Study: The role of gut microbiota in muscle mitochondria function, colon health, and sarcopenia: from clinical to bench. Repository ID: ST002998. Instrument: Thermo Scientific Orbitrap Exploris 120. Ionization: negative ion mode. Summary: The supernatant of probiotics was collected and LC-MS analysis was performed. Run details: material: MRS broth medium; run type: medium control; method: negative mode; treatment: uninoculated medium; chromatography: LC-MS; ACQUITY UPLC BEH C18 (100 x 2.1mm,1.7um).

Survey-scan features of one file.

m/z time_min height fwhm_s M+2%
331.1 1.87 2.4e5 4 -
425.2 1.87 2.2e5 11 -
472.2 1.87 1.8e5 5 -
118.0 1.87 1.1e5 22 -
490.1 1.87 5.7e4 5 -
306.1 1.88 1.7e6 5 -
328.2 1.88 1.6e6 6 -
246.1 1.88 1.6e6 5 -
245.1 1.88 1.3e6 4 -
364.1 1.88 6.8e5 9 -
254.1 1.88 6.6e5 5 -
310.1 1.88 4.1e5 7 -
189.0 1.88 3.2e5 5 -
427.1 1.88 2.9e5 9 -
374.2 1.88 2.8e5 9 -
223.1 1.88 2.3e5 5 -
528.2 1.88 1.6e5 5 -
414.1 1.88 8.6e4 3 -
371.2 1.88 7.1e4 5 -
198.1 1.89 1.0e6 11 -
372.1 1.89 8.7e5 4 -
235.0 1.89 6.1e5 7 -
283.3 1.89 3.8e5 23 -
539.2 1.89 3.5e5 3 -
312.2 1.89 3.1e5 7 -
242.1 1.89 2.8e5 7 -
293.1 1.89 2.4e5 5 -
308.1 1.89 2.2e5 4 -
333.1 1.89 2.2e5 6 -
346.1 1.89 8.6e4 4 -
489.2 1.89 6.4e4 5 -
271.1 1.90 1.5e6 5 -
262.0 1.90 8.1e5 9 -
382.1 1.90 8.1e5 5 -
296.1 1.90 5.5e5 5 -
298.1 1.90 5.2e5 9 -
384.1 1.90 4.4e5 4 -
514.3 1.90 4.0e5 4 -
507.2 1.90 1.9e5 3 -
435.1 1.90 1.5e5 3 -
